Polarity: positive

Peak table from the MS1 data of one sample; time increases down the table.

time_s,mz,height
566,220.026,5.8e3
568,217.107,1.3e4
570,236.070,4.5e3
570,393.208,9.1e3
570,140.998,8.3e3
570,310.307,6.4e3
570,167.992,6.1e3
570,122.096,4.1e3
571,537.338,9.1e3
571,581.368,6.1e3
571,761.581,3.7e3
571,217.104,1.4e4
572,581.363,5.5e3
572,230.141,3.6e3
572,553.628,1.1e4
572,569.362,3.9e3
572,625.389,3.6e3
573,488.357,5.7e3
576,199.186,4.4e3
577,220.026,5.6e3
578,217.107,1.4e4
579,782.559,5.6e3
579,236.073,5.5e3
579,248.055,3.9e3
579,220.023,5.6e3
580,139.096,3.6e3
584,532.383,7.4e3
586,217.104,1.4e4
588,236.070,5.2e3
589,450.289,4.2e3
589,162.103,5.3e3
589,230.144,3.7e3
589,220.026,5.6e3
590,413.265,5.9e3
591,165.112,5.7e3
591,220.023,5.6e3
591,236.073,5.3e3
591,494.320,4.0e3
592,416.362,1.1e4
592,361.230,5.8e3
592,415.354,4.7e3
594,220.026,5.7e3
595,236.070,5.4e3
596,220.026,5.5e3
596,444.327,3.6e3
597,450.286,4.0e3
597,230.141,3.6e3
598,247.167,3.9e3
599,236.073,5.1e3
600,332.329,1.6e4
600,338.342,1.4e4
600,140.999,1.2e4
600,316.927,8.3e3
600,167.991,7.5e3
600,280.095,6.4e3
601,217.104,1.7e4
601,189.117,4.7e3
601,229.141,1.2e4
601,581.363,7.4e3
601,220.026,5.8e3
601,625.387,4.5e3
602,236.073,6.4e3
602,620.433,5.2e3
602,190.110,4.0e3
603,450.293,4.4e3
605,220.023,6.1e3
606,406.262,4.0e3
607,247.163,4.4e3
607,190.107,3.8e3
607,558.485,1.1e4
607,518.492,6.7e3
608,236.073,6.1e3
608,247.167,4.6e3
609,248.055,4.0e3
609,236.070,6.4e3
609,444.333,4.0e3
610,226.952,7.2e3
611,218.151,3.9e3
611,537.343,9.8e3
613,124.202,8.8e3
613,247.167,5.0e3
613,217.104,1.7e4
613,123.092,1.8e4
613,137.107,5.7e3
614,349.182,4.4e3
614,245.099,4.1e3
614,218.148,3.9e3
615,261.130,1.6e4
615,163.098,5.6e3
616,230.141,3.8e3
620,236.073,6.9e3
620,218.148,3.8e3
621,137.107,4.7e3
623,247.167,4.9e3
623,245.099,3.8e3
626,220.026,5.3e3
626,430.916,3.8e3
627,248.055,4.0e3
629,806.558,3.7e3
629,164.118,4.7e3
630,111.091,2.1e4
630,140.998,9.9e3
630,316.930,9.3e3
630,167.992,6.6e3
630,310.307,6.5e3
630,338.335,5.5e3
631,150.102,9.9e3
631,109.076,8.6e3
631,274.273,4.7e3
631,191.128,3.6e3
631,97.076,1.3e4
633,234.037,7.7e3
633,234.040,9.1e3
633,444.330,3.9e3
634,338.339,5.1e3
634,185.115,1.2e4
634,488.355,6.2e3
634,179.128,3.7e3
634,217.104,2.0e4
634,149.931,1.5e4
634,121.966,1.4e4
634,301.074,1.0e4
634,326.875,9.1e3
634,425.215,6.9e3
634,337.103,5.5e3
634,316.928,4.9e3
635,166.107,2.1e4
635,359.239,2.1e4
635,236.070,1.8e4
635,229.140,1.7e4
635,713.442,1.4e4
635,138.102,1.3e4
635,189.113,1.1e4
635,447.902,1.0e4
635,204.123,8.0e3
635,177.113,6.8e3
635,100.112,6.1e3
635,881.748,6.0e3
635,561.410,4.5e3
635,605.434,4.5e3
635,333.152,3.6e3
635,148.087,1.9e4
635,463.217,1.4e4
635,532.384,1.2e4
635,576.409,1.2e4
635,162.102,8.0e3
635,207.124,6.8e3
635,175.097,4.0e3
635,651.863,3.9e3
635,272.149,3.7e3
635,110.071,1.3e4
635,213.113,5.4e3
636,393.208,2.6e4
636,818.593,2.3e4
636,432.166,1.5e4
636,749.511,1.4e4
636,816.581,1.2e4
636,344.300,1.0e4
636,728.561,1.0e4
636,721.474,9.6e3
636,747.489,8.0e3
636,742.562,2.5e4
636,385.901,2.2e4
636,791.562,2.1e4
636,828.539,2.1e4
636,764.547,1.6e4
636,838.627,1.5e4
636,362.883,1.4e4
636,896.541,1.4e4
636,776.553,1.3e4
636,788.898,1.2e4
636,795.628,8.2e3
636,399.975,7.5e3
636,802.519,7.4e3
636,738.530,6.8e3
636,736.588,5.9e3
636,476.309,5.2e3
636,405.790,2.4e4
636,410.761,2.4e4
636,404.788,2.4e4
636,502.321,2.3e4
636,720.582,2.2e4
636,799.519,2.0e4
636,425.787,2.0e4
636,478.761,1.9e4
636,797.628,1.8e4
636,331.843,1.8e4
636,386.764,1.7e4
636,424.777,1.7e4
636,343.191,1.7e4
636,395.756,1.7e4
636,700.519,1.6e4
636,339.216,1.6e4
636,385.278,1.6e4
636,385.754,1.5e4
636,702.541,1.5e4
636,423.767,1.5e4
636,240.965,1.5e4
636,807.086,1.4e4
636,336.218,1.3e4
636,461.804,1.3e4
636,456.755,1.3e4
636,771.613,1.2e4
636,753.543,1.2e4
636,800.630,1.2e4
636,346.255,1.2e4
636,234.883,1.1e4
636,361.272,1.1e4
636,490.813,1.1e4
636,717.583,1.1e4
636,381.740,1.0e4
636,445.820,8.6e3
636,369.744,8.0e3
636,327.205,7.7e3
636,394.749,6.9e3
636,802.681,6.8e3
636,503.332,6.8e3
636,730.587,6.3e3
636,475.220,6.1e3
636,360.219,6.1e3
636,828.699,6.0e3
636,751.045,5.8e3
636,548.408,5.8e3
636,391.283,5.8e3
636,379.772,5.2e3
636,372.273,2.3e4
636,627.533,2.1e4
636,299.888,1.8e4
636,575.500,1.1e4
636,625.513,1.1e4
636,427.324,1.0e4
636,601.513,9.2e3
636,481.228,9.2e3
636,599.501,8.5e3
636,173.929,6.6e3
636,303.509,6.4e3
636,360.849,6.1e3
636,312.916,5.7e3
636,462.824,5.1e3
636,132.902,4.7e3
636,532.374,4.5e3
637,605.546,1.4e4
637,167.985,1.1e4
637,489.224,9.3e3
637,287.884,7.6e3
637,370.757,6.3e3
637,433.811,5.9e3
637,471.720,5.0e3
637,480.725,4.9e3
637,491.225,4.6e3
637,163.992,2.4e4
637,124.957,2.0e4
637,407.756,1.7e4
637,578.517,7.6e3
637,184.985,6.2e3
637,370.360,5.3e3
637,163.989,2.3e4
637,219.899,2.1e4
637,91.505,1.4e4
637,126.970,1.3e4
637,99.513,1.2e4
637,303.879,1.1e4
637,108.961,7.4e3
637,69.994,6.9e3
637,135.992,4.6e3
637,229.139,3.7e3
638,115.963,2.0e4
638,369.349,1.7e4
638,186.955,1.4e4
638,176.954,9.3e3
638,100.510,5.1e3
638,204.888,4.9e3
638,213.891,4.1e3
638,125.083,1.7e4
638,278.891,1.5e4
638,133.927,1.5e4
638,163.097,1.3e4
638,197.915,1.2e4
638,61.008,1.2e4
638,98.512,8.7e3
638,149.081,8.7e3
638,117.958,6.9e3
638,243.919,6.8e3
638,266.939,6.7e3
638,201.975,6.1e3
638,209.939,5.8e3
638,296.857,4.9e3
638,184.002,2.3e4
638,238.943,1.0e4
638,272.933,9.7e3
638,156.984,9.4e3
638,237.862,8.8e3
638,73.532,6.1e3
638,293.854,4.4e3
639,118.064,1.6e4
639,101.950,7.6e3
639,262.919,5.2e3
639,382.787,3.5e3
639,68.994,1.4e4
639,127.966,8.0e3
639,256.954,4.8e3
639,99.985,4.1e3
639,235.002,3.9e3
639,217.955,3.5e3
639,247.894,2.5e4
639,111.983,2.1e4
639,129.952,7.8e3
639,154.004,5.0e3
639,167.546,5.0e3
639,127.458,3.9e3
639,229.942,3.7e3
640,258.887,1.4e4
640,288.920,1.1e4
640,149.956,9.2e3
640,216.950,3.9e3
640,392.815,1.5e4
640,156.041,8.7e3
640,279.092,7.2e3
640,189.961,5.9e3
640,265.903,5.4e3
640,136.462,5.3e3
641,244.946,6.4e3
641,216.947,3.8e3
641,82.014,9.0e3
641,159.968,8.2e3
641,89.941,5.9e3
641,315.877,3.6e3
641,236.939,1.2e4
641,297.872,1.1e4
641,176.971,1.0e4
642,347.817,9.8e3
642,372.870,4.6e3
642,203.917,3.8e3
642,167.012,2.4e4
642,126.956,1.0e4
642,237.910,7.6e3
642,167.550,4.9e3
642,257.975,4.5e3
642,56.966,6.1e3
643,171.992,1.8e4
643,131.969,1.2e4
643,325.870,5.3e3
643,338.901,4.1e3
643,218.148,5.1e3
644,123.040,2.0e4
644,261.895,4.6e3
644,226.952,4.2e3
644,225.911,4.9e3
645,148.976,7.5e3
645,165.045,5.6e3
647,261.898,5.8e3
647,241.884,5.1e3
647,102.013,4.3e3
647,322.869,3.7e3
647,322.873,3.9e3
647,236.942,1.1e4
647,363.894,4.2e3
647,215.921,3.6e3
647,302.929,8.0e3
647,202.997,3.8e3
648,177.950,1.4e4
648,218.974,1.5e4
648,248.900,6.6e3
648,247.894,7.6e3
649,271.916,2.4e4
650,260.922,9.9e3
650,202.997,3.8e3
651,276.895,1.1e4
651,318.899,1.1e4
652,261.898,6.0e3
652,218.151,5.8e3
652,157.464,3.7e3
652,166.470,5.2e3
652,248.900,6.5e3
652,199.976,5.1e3
653,307.905,6.2e3
653,231.904,3.6e3
654,175.535,3.6e3
654,145.956,6.0e3
654,195.958,5.9e3
654,334.871,7.5e3
654,252.971,3.9e3
655,210.935,4.6e3
655,152.997,3.8e3
655,252.968,3.8e3
655,259.892,1.0e4
655,277.860,5.3e3
655,111.970,1.4e4
655,295.880,4.8e3
656,114.966,1.4e4
656,279.907,3.7e3
657,236.942,9.7e3
657,155.991,5.8e3
657,234.946,8.3e3
657,272.929,3.6e3
657,193.925,4.5e3
658,277.860,5.4e3
658,336.907,4.7e3
658,325.915,3.5e3
658,246.861,4.6e3
